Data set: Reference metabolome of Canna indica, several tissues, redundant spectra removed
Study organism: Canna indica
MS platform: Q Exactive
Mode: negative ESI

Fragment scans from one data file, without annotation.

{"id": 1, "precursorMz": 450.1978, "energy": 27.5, "peaks": [[61.9883, 1.00], [59.0137, 0.03]]}

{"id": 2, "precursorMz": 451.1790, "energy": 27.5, "peaks": [[115.9208, 1.00], [116.9285, 0.70], [172.9546, 0.40], [99.9258, 0.28], [71.0138, 0.07], [451.1799, 0.07], [100.9335, 0.05]]}

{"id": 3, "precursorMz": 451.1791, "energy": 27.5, "peaks": [[115.9207, 1.00], [116.9286, 0.07], [172.9545, 0.06], [99.9258, 0.05], [451.1796, 0.04], [116.9208, 0.04], [100.9336, 0.03]]}

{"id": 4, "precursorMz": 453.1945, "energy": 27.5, "peaks": [[115.9208, 1.00], [116.9285, 0.65], [172.9546, 0.44], [99.9258, 0.26], [453.1946, 0.09], [71.0138, 0.07], [100.9335, 0.05]]}

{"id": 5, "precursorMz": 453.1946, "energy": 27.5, "peaks": [[115.9207, 1.00], [99.9258, 0.06], [116.9286, 0.06], [172.9545, 0.05], [100.9336, 0.05], [453.1949, 0.04], [116.9208, 0.04]]}

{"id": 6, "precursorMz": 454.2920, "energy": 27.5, "peaks": [[61.9883, 1.00]]}

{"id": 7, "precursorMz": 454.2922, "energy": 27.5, "peaks": [[61.9883, 1.00]]}

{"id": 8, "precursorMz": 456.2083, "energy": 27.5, "peaks": [[61.9883, 1.00], [96.9600, 0.07]]}

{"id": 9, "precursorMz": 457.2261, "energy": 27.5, "peaks": [[115.9208, 1.00], [172.9547, 0.07], [457.2260, 0.06], [116.9286, 0.06], [99.9258, 0.06], [100.9336, 0.05], [116.9208, 0.04]]}

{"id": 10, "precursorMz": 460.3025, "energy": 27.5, "peaks": [[61.9883, 1.00], [397.3067, 0.07], [143.1189, 0.05], [130.0874, 0.04]]}

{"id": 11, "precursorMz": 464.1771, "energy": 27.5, "peaks": [[61.9883, 1.00], [153.0557, 0.06], [59.0138, 0.05]]}

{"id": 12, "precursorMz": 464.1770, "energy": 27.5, "peaks": [[61.9883, 1.00], [59.0138, 0.17]]}
